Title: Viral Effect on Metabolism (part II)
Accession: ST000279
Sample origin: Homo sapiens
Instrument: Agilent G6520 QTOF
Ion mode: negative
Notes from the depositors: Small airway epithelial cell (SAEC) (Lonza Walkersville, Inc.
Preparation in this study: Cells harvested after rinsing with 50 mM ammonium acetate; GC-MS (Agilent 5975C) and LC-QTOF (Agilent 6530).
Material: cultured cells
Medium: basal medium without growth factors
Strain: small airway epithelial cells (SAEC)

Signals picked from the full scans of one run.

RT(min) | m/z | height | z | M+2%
1.77 | 565.324 | 1.6e3 | - | -
1.77 | 423.099 | 1.4e3 | - | -
1.77 | 621.348 | 1.4e3 | - | -
1.77 | 347.089 | 1.2e3 | - | -
1.77 | 257.043 | 1.2e3 | - | -
1.77 | 775.433 | 1.1e3 | 1 | -
1.77 | 556.319 | 1.1e3 | - | -
1.77 | 390.130 | 9.3e2 | - | -
1.77 | 485.267 | 8.9e2 | - | -
1.77 | 629.359 | 8.6e2 | - | -
1.77 | 178.045 | 8.3e2 | - | -
1.77 | 606.350 | 8.2e2 | - | -
1.77 | 451.291 | 8.0e2 | - | -
1.77 | 547.302 | 7.7e2 | - | -
1.77 | 567.299 | 7.6e2 | - | -
1.79 | 691.353 | 1.6e3 | 1 | -
1.79 | 583.341 | 1.5e3 | - | -
1.79 | 132.996 | 1.4e3 | - | -
1.79 | 593.334 | 1.3e3 | - | -
1.79 | 277.054 | 1.1e3 | - | -
1.79 | 261.059 | 1.1e3 | - | -
1.79 | 263.044 | 1.1e3 | - | -
1.79 | 679.370 | 1.0e3 | - | -
1.79 | 541.290 | 1.0e3 | - | -
1.79 | 600.370 | 9.9e2 | - | -
1.79 | 468.254 | 9.2e2 | - | -
1.79 | 544.295 | 9.0e2 | - | -
1.79 | 145.031 | 8.2e2 | - | -
1.79 | 443.100 | 8.0e2 | - | -
1.79 | 143.015 | 7.7e2 | - | -
1.79 | 681.365 | 7.6e2 | - | -
1.80 | 318.147 | 1.7e3 | - | -
1.80 | 471.270 | 1.7e3 | - | -
1.80 | 460.291 | 1.6e3 | - | -
1.80 | 501.273 | 1.5e3 | - | -
1.80 | 490.297 | 1.3e3 | - | -
1.80 | 538.327 | 1.2e3 | - | -
1.80 | 499.283 | 1.2e3 | - | -
1.80 | 618.347 | 1.1e3 | - | -
1.80 | 383.121 | 9.7e2 | - | -
1.80 | 346.093 | 9.4e2 | - | -
1.80 | 456.260 | 8.5e2 | - | -
1.80 | 318.261 | 8.3e2 | - | -
1.82 | 664.342 | 1.7e3 | - | -
1.82 | 531.288 | 1.4e3 | - | -
1.82 | 500.263 | 1.4e3 | - | -
1.82 | 276.050 | 1.3e3 | - | -
1.82 | 404.233 | 1.3e3 | - | -
1.82 | 196.995 | 1.2e3 | - | -
1.82 | 690.358 | 1.2e3 | - | -
1.82 | 666.332 | 1.1e3 | - | -
1.82 | 498.268 | 9.3e2 | - | -
1.82 | 555.310 | 8.9e2 | - | -
1.82 | 409.278 | 8.6e2 | - | -
1.82 | 651.390 | 8.4e2 | - | -
1.82 | 235.110 | 7.8e2 | - | -
1.82 | 785.406 | 7.7e2 | - | -
1.84 | 497.279 | 1.7e3 | - | -
1.84 | 257.046 | 1.4e3 | - | -
1.85 | 585.334 | 1.3e3 | - | -
1.85 | 486.260 | 1.1e3 | - | -
1.85 | 423.277 | 9.9e2 | - | -
1.85 | 220.888 | 8.9e2 | - | -
1.85 | 1062.018 | 7.9e2 | - | -
1.85 | 315.251 | 7.7e2 | - | -
1.87 | 261.127 | 1.4e3 | - | -
1.87 | 217.104 | 8.5e2 | - | -
1.89 | 457.285 | 1.1e3 | - | -
1.90 | 583.348 | 1.7e3 | - | -
1.90 | 637.342 | 1.6e3 | - | -
1.90 | 450.307 | 1.5e3 | - | -
1.90 | 624.407 | 1.5e3 | - | -
1.90 | 540.311 | 1.4e3 | - | -
1.90 | 406.252 | 1.4e3 | - | -
1.90 | 364.239 | 1.3e3 | - | -
1.90 | 415.277 | 1.3e3 | - | -
1.90 | 518.287 | 9.1e2 | - | -
1.90 | 557.326 | 7.8e2 | - | -
1.90 | 627.359 | 7.6e2 | - | -
1.92 | 462.287 | 1.2e3 | - | -
1.92 | 516.294 | 1.2e3 | - | -
1.92 | 156.949 | 1.1e3 | - | -
1.92 | 464.296 | 1.0e3 | - | -
1.92 | 504.307 | 9.1e2 | - | -
1.92 | 584.341 | 8.7e2 | - | -
1.94 | 501.280 | 1.3e3 | - | -
1.94 | 392.242 | 1.3e3 | - | -
1.94 | 419.258 | 1.3e3 | - | -
1.94 | 436.281 | 1.2e3 | - | -
1.94 | 430.246 | 1.0e3 | - | -
1.94 | 639.334 | 8.4e2 | - | -
1.94 | 915.599 | 8.1e2 | - | -
1.95 | 445.278 | 1.6e3 | - | -
1.95 | 230.985 | 1.3e3 | - | -
1.95 | 598.512 | 1.2e3 | - | -
1.95 | 654.578 | 9.5e2 | - | -
1.95 | 366.225 | 8.9e2 | - | -
1.95 | 412.342 | 8.5e2 | - | -
1.95 | 367.215 | 8.2e2 | - | -
1.97 | 391.247 | 1.5e3 | - | -
1.97 | 651.603 | 1.0e3 | - | -
1.97 | 405.312 | 8.7e2 | - | -
1.97 | 214.145 | 7.9e2 | - | -
1.99 | 368.329 | 1.5e3 | - | -
1.99 | 420.269 | 1.2e3 | - | -
1.99 | 377.086 | 1.1e3 | - | -
1.99 | 403.310 | 8.2e2 | - | -
2.00 | 348.324 | 1.5e3 | - | -
2.00 | 337.227 | 1.4e3 | - | -
2.00 | 428.345 | 1.3e3 | - | -
2.00 | 432.271 | 1.1e3 | - | -
2.00 | 339.333 | 9.0e2 | - | -
2.00 | 273.239 | 7.5e2 | - | -
2.00 | 586.340 | 7.5e2 | - | -
2.02 | 563.349 | 1.2e3 | - | -
2.02 | 267.109 | 1.1e3 | - | -
2.02 | 150.988 | 1.1e3 | - | -
2.02 | 239.065 | 8.2e2 | - | -
2.04 | 352.320 | 1.4e3 | - | -
2.04 | 226.180 | 9.5e2 | - | -
2.04 | 283.082 | 7.6e2 | - | -
2.05 | 310.309 | 1.4e3 | - | -
2.05 | 245.043 | 1.2e3 | - | -
2.05 | 119.135 | 1.2e3 | - | -
2.05 | 354.852 | 1.1e3 | - | -
2.05 | 390.814 | 8.0e2 | - | -
2.07 | 386.815 | 1.3e3 | - | -
2.07 | 546.931 | 1.0e3 | - | -
2.07 | 448.266 | 9.7e2 | - | -
2.07 | 267.229 | 9.6e2 | - | -
2.07 | 528.974 | 8.9e2 | - | -
2.07 | 279.232 | 8.1e2 | - | -
2.09 | 510.981 | 1.2e3 | - | -
2.09 | 386.818 | 1.2e3 | - | -
2.09 | 436.953 | 1.1e3 | - | -
2.09 | 528.979 | 9.6e2 | - | -
2.09 | 477.013 | 9.4e2 | - | -
2.09 | 560.944 | 9.3e2 | - | -
2.09 | 219.175 | 8.1e2 | - | -
2.10 | 479.007 | 1.6e3 | - | -
2.10 | 496.968 | 1.3e3 | - | -
2.10 | 472.909 | 1.2e3 | - | -
2.10 | 404.300 | 1.1e3 | - | -
2.10 | 350.856 | 8.2e2 | - | -
2.10 | 562.940 | 8.1e2 | - | -
2.10 | 299.114 | 8.1e2 | - | -
2.12 | 388.812 | 1.4e3 | - | -
2.12 | 481.004 | 1.2e3 | - | -
2.12 | 548.925 | 1.2e3 | - | -
2.12 | 516.962 | 1.1e3 | - | -
2.12 | 526.985 | 9.9e2 | - | -
2.12 | 550.923 | 9.7e2 | - | -
2.12 | 75.008 | 9.1e2 | - | -
2.12 | 562.946 | 7.8e2 | - | -
2.12 | 530.942 | 7.6e2 | - | -
2.14 | 514.964 | 1.7e3 | - | -
2.14 | 500.954 | 1.7e3 | - | -
2.14 | 532.925 | 1.2e3 | - | -
2.14 | 438.947 | 1.1e3 | - | -
2.14 | 388.816 | 1.0e3 | - | -
2.15 | 212.075 | 1.3e3 | - | -
2.15 | 470.913 | 8.4e2 | - | -
2.15 | 544.947 | 8.3e2 | - | -
2.19 | 90.986 | 1.2e3 | - | -
2.19 | 220.888 | 8.3e2 | - | -
2.19 | 228.934 | 8.1e2 | - | -
2.20 | 98.952 | 1.7e3 | - | -
2.20 | 265.025 | 1.4e3 | - | -
2.20 | 263.042 | 1.4e3 | - | -
2.20 | 60.993 | 1.3e3 | - | -
2.20 | 532.918 | 1.0e3 | - | -
2.20 | 228.931 | 1.0e3 | - | -
2.20 | 534.915 | 9.3e2 | - | -
2.20 | 360.989 | 8.7e2 | - | -
2.20 | 376.965 | 8.7e2 | - | -
2.20 | 294.898 | 8.5e2 | - | -
2.20 | 195.033 | 7.8e2 | - | -
2.22 | 205.053 | 1.7e3 | - | -
2.22 | 262.073 | 1.5e3 | - | -
2.22 | 254.906 | 1.5e3 | - | -
2.22 | 267.034 | 1.2e3 | - | -
2.22 | 165.031 | 1.2e3 | - | -
2.22 | 502.944 | 1.0e3 | - | -
2.22 | 466.988 | 1.0e3 | - | -
2.22 | 313.081 | 8.8e2 | - | -
2.24 | 176.928 | 1.7e3 | - | -
2.24 | 235.000 | 1.6e3 | - | -
2.24 | 263.049 | 1.5e3 | - | -
2.24 | 135.048 | 1.4e3 | - | -
2.24 | 365.266 | 1.3e3 | - | -
2.24 | 347.014 | 1.3e3 | - | -
2.24 | 220.064 | 1.1e3 | - | -
2.24 | 287.046 | 9.7e2 | - | -
2.24 | 496.955 | 9.7e2 | - | -
2.24 | 334.144 | 8.1e2 | - | -
2.24 | 233.923 | 8.1e2 | - | -
2.25 | 271.015 | 1.5e3 | - | -
2.25 | 500.949 | 1.5e3 | - | -
2.25 | 192.903 | 1.2e3 | - | -
2.25 | 324.290 | 1.1e3 | - | -
2.25 | 137.936 | 1.0e3 | - | -
2.25 | 464.990 | 1.0e3 | - | -
2.25 | 258.922 | 8.5e2 | - | -
2.25 | 405.102 | 8.2e2 | - | -
2.25 | 419.238 | 7.9e2 | - | -
2.27 | 512.966 | 1.1e3 | - | -
2.27 | 840.001 | 1.0e3 | - | -
2.27 | 392.962 | 9.8e2 | - | -
2.27 | 163.067 | 8.6e2 | - | -
2.27 | 110.992 | 8.0e2 | - | -
2.29 | 202.054 | 1.7e3 | - | -
2.29 | 325.039 | 1.1e3 | - | -
2.29 | 257.043 | 9.1e2 | - | -
2.29 | 272.998 | 8.9e2 | - | -
2.30 | 297.150 | 1.6e3 | - | -
2.30 | 270.879 | 1.1e3 | - | -
2.30 | 178.987 | 9.1e2 | - | -
2.30 | 277.051 | 8.7e2 | - | -
2.32 | 365.109 | 1.4e3 | - | -
2.32 | 391.084 | 1.1e3 | - | -
2.32 | 286.046 | 1.1e3 | - | -
2.32 | 200.987 | 9.6e2 | - | -
2.32 | 254.026 | 9.4e2 | - | -
2.32 | 187.975 | 9.4e2 | - | -
2.32 | 334.139 | 8.0e2 | - | -
2.32 | 998.006 | 7.7e2 | - | -
2.34 | 210.916 | 1.6e3 | - | -
2.34 | 330.992 | 1.3e3 | - | -
2.34 | 310.894 | 1.1e3 | - | -
2.34 | 221.028 | 9.1e2 | - | -
2.34 | 234.923 | 8.3e2 | - | -
2.35 | 231.015 | 1.7e3 | - | -
2.35 | 217.005 | 9.4e2 | - | -
2.35 | 354.856 | 9.0e2 | - | -
2.35 | 767.010 | 7.9e2 | - | -
2.35 | 145.034 | 7.6e2 | - | -
2.37 | 242.217 | 1.4e3 | - | -
2.37 | 307.016 | 9.4e2 | - | -
2.37 | 220.066 | 9.1e2 | - | -
2.37 | 716.971 | 9.0e2 | - | -
2.39 | 783.004 | 1.4e3 | - | -
2.39 | 352.856 | 1.2e3 | - | -
2.39 | 138.020 | 1.1e3 | - | -
2.39 | 158.126 | 9.9e2 | - | -
2.39 | 388.822 | 8.8e2 | - | -
2.39 | 178.980 | 8.5e2 | - | -
2.39 | 129.053 | 7.6e2 | - | -
2.40 | 176.982 | 1.7e3 | - | -
2.40 | 310.900 | 1.3e3 | - | -
2.40 | 217.001 | 1.3e3 | - | -
2.40 | 390.971 | 1.2e3 | - | -
2.40 | 173.077 | 9.9e2 | - | -
2.40 | 766.014 | 7.8e2 | - | -
2.42 | 840.007 | 1.6e3 | - | -
2.42 | 693.972 | 1.5e3 | - | -
2.42 | 994.032 | 1.5e3 | 1 | -
2.42 | 933.992 | 1.4e3 | - | -
2.42 | 395.387 | 1.3e3 | - | -
2.42 | 1078.123 | 1.3e3 | - | -
2.42 | 185.153 | 1.3e3 | - | -
2.42 | 381.372 | 1.2e3 | - | -
2.42 | 292.983 | 1.2e3 | - | -
2.42 | 239.200 | 1.1e3 | - | -
2.42 | 115.040 | 1.1e3 | - | -
2.42 | 226.181 | 9.1e2 | - | -
2.42 | 90.986 | 8.9e2 | - | -
2.42 | 469.942 | 8.7e2 | - | -
2.42 | 155.063 | 8.6e2 | - | -
2.44 | 117.928 | 1.4e3 | - | -
2.44 | 225.006 | 1.4e3 | - | -
2.44 | 401.290 | 1.3e3 | - | -
2.44 | 245.044 | 1.2e3 | - | -
2.44 | 167.032 | 1.1e3 | - | -
2.44 | 163.062 | 9.6e2 | - | -
2.44 | 94.981 | 9.5e2 | - | -
2.44 | 1064.108 | 8.0e2 | - | -
2.45 | 459.307 | 9.0e2 | - | -
2.47 | 581.366 | 9.8e2 | - | -
2.47 | 607.382 | 8.6e2 | - | -
2.47 | 449.283 | 8.4e2 | - | -
2.47 | 780.955 | 7.9e2 | - | -
2.49 | 407.280 | 1.7e3 | - | -
2.49 | 132.936 | 1.5e3 | - | -
2.49 | 730.953 | 1.2e3 | - | -
2.49 | 212.073 | 9.8e2 | - | -
2.49 | 390.252 | 7.6e2 | - | -
2.50 | 680.956 | 1.4e3 | - | -
2.50 | 275.221 | 8.4e2 | - | -
2.52 | 265.024 | 8.8e2 | - | -
2.54 | 630.963 | 1.4e3 | - | -
2.54 | 395.259 | 1.1e3 | - | -
2.54 | 194.984 | 1.1e3 | - | -
2.55 | 580.961 | 1.6e3 | - | -
2.55 | 630.957 | 1.2e3 | - | -
2.55 | 175.162 | 1.1e3 | - | -
2.57 | 344.983 | 1.4e3 | - | -
2.57 | 156.951 | 1.2e3 | - | -
2.57 | 174.954 | 1.1e3 | - | -
2.57 | 192.904 | 9.6e2 | - | -
2.59 | 411.101 | 8.5e2 | - | -
2.62 | 158.058 | 1.2e3 | - | -
2.62 | 244.983 | 1.0e3 | - | -
2.62 | 1083.981 | 1.0e3 | - | -
2.62 | 212.076 | 9.0e2 | - | -
2.65 | 294.981 | 7.9e2 | - | -
2.67 | 1036.017 | 1.2e3 | - | -
2.67 | 127.002 | 1.2e3 | - | -
2.67 | 138.018 | 9.3e2 | - | -
2.67 | 1083.994 | 8.1e2 | - | -
2.67 | 429.010 | 8.0e2 | - | -
2.67 | 998.026 | 7.8e2 | - | -
2.67 | 326.188 | 7.8e2 | - | -
2.67 | 340.204 | 7.5e2 | - | -
2.69 | 447.272 | 1.3e3 | - | -
2.69 | 255.377 | 1.0e3 | - | -
2.69 | 409.275 | 9.9e2 | - | -
2.70 | 307.012 | 1.4e3 | - | -
2.70 | 305.026 | 1.1e3 | - | -
2.70 | 137.027 | 8.7e2 | - | -
2.72 | 255.086 | 1.7e3 | - | -
2.72 | 194.984 | 1.3e3 | - | -
2.72 | 375.130 | 1.0e3 | - | -
2.72 | 286.911 | 9.8e2 | - | -
2.74 | 132.996 | 9.7e2 | - | -
2.74 | 411.107 | 8.6e2 | - | -
2.74 | 341.024 | 8.3e2 | - | -
2.74 | 630.958 | 7.8e2 | - | -
2.79 | 244.986 | 8.4e2 | - | -
2.80 | 1174.222 | 1.6e3 | - | -
2.80 | 267.232 | 1.3e3 | - | -
2.82 | 233.001 | 1.6e3 | - | -
2.82 | 210.919 | 1.3e3 | - | -
2.82 | 1031.980 | 1.3e3 | 1 | -
2.82 | 419.240 | 1.2e3 | - | -
2.82 | 129.091 | 1.2e3 | - | -
2.82 | 242.176 | 1.2e3 | - | -
2.82 | 228.205 | 1.1e3 | - | -
2.82 | 727.994 | 1.1e3 | - | -
2.82 | 242.218 | 9.6e2 | - | -
2.82 | 338.238 | 9.4e2 | - | -
2.82 | 225.183 | 8.9e2 | - | -
2.82 | 1162.221 | 8.1e2 | - | -
2.82 | 1008.033 | 8.1e2 | - | -
2.84 | 204.915 | 9.0e2 | - | -
2.84 | 994.029 | 8.5e2 | - | -
2.89 | 258.921 | 1.2e3 | - | -
2.89 | 291.101 | 1.0e3 | - | -
2.89 | 192.072 | 8.1e2 | - | -
2.90 | 271.016 | 8.2e2 | - | -
2.92 | 248.053 | 1.4e3 | - | -
2.94 | 234.046 | 1.0e3 | - | -
2.95 | 335.222 | 1.7e3 | - | -
2.95 | 706.991 | 1.1e3 | - | -
2.95 | 138.020 | 9.6e2 | - | -
2.97 | 208.934 | 1.5e3 | - | -
2.99 | 483.298 | 1.3e3 | 1 | -
2.99 | 165.021 | 1.0e3 | - | -
2.99 | 287.100 | 8.4e2 | - | -
3.00 | 389.000 | 1.5e3 | - | -
3.00 | 305.025 | 1.4e3 | - | -
3.00 | 267.028 | 7.5e2 | - | -
3.02 | 513.308 | 1.0e3 | - | -
3.02 | 194.056 | 9.3e2 | - | -
3.04 | 211.064 | 1.7e3 | - | -
3.04 | 265.017 | 1.2e3 | - | -
3.04 | 220.066 | 9.3e2 | - | -
3.04 | 137.027 | 8.5e2 | - | -
3.04 | 527.325 | 8.4e2 | - | -
3.04 | 228.202 | 8.4e2 | - | -
3.05 | 469.281 | 1.3e3 | 1 | -
3.05 | 327.013 | 9.9e2 | - | -
3.05 | 255.376 | 8.6e2 | - | -
3.05 | 345.090 | 8.2e2 | - | -
3.07 | 210.923 | 1.0e3 | - | -
3.07 | 780.027 | 1.0e3 | - | -
3.07 | 352.860 | 9.1e2 | - | -
3.07 | 244.986 | 8.8e2 | - | -
3.09 | 244.983 | 1.0e3 | - | -
3.09 | 291.098 | 8.5e2 | - | -
3.10 | 339.032 | 1.5e3 | - | -
3.10 | 411.240 | 1.4e3 | - | -
3.10 | 455.267 | 1.1e3 | - | -
3.12 | 210.920 | 1.2e3 | - | -
3.14 | 464.266 | 1.6e3 | - | -
3.14 | 262.073 | 1.1e3 | - | -
3.14 | 249.975 | 9.5e2 | - | -
3.14 | 257.050 | 8.4e2 | - | -
3.14 | 254.140 | 7.5e2 | - | -
3.15 | 254.220 | 1.1e3 | - | -
3.15 | 390.810 | 8.8e2 | - | -
3.17 | 397.227 | 1.3e3 | - | -
3.17 | 286.044 | 1.0e3 | - | -
3.17 | 242.220 | 9.1e2 | - | -
3.17 | 429.014 | 8.6e2 | - | -
3.19 | 395.389 | 1.5e3 | 1 | -
3.19 | 255.379 | 1.0e3 | - | -
3.19 | 282.253 | 9.8e2 | - | -
3.19 | 223.021 | 9.1e2 | - | -
3.19 | 386.817 | 8.0e2 | - | -
3.19 | 441.253 | 7.7e2 | - | -
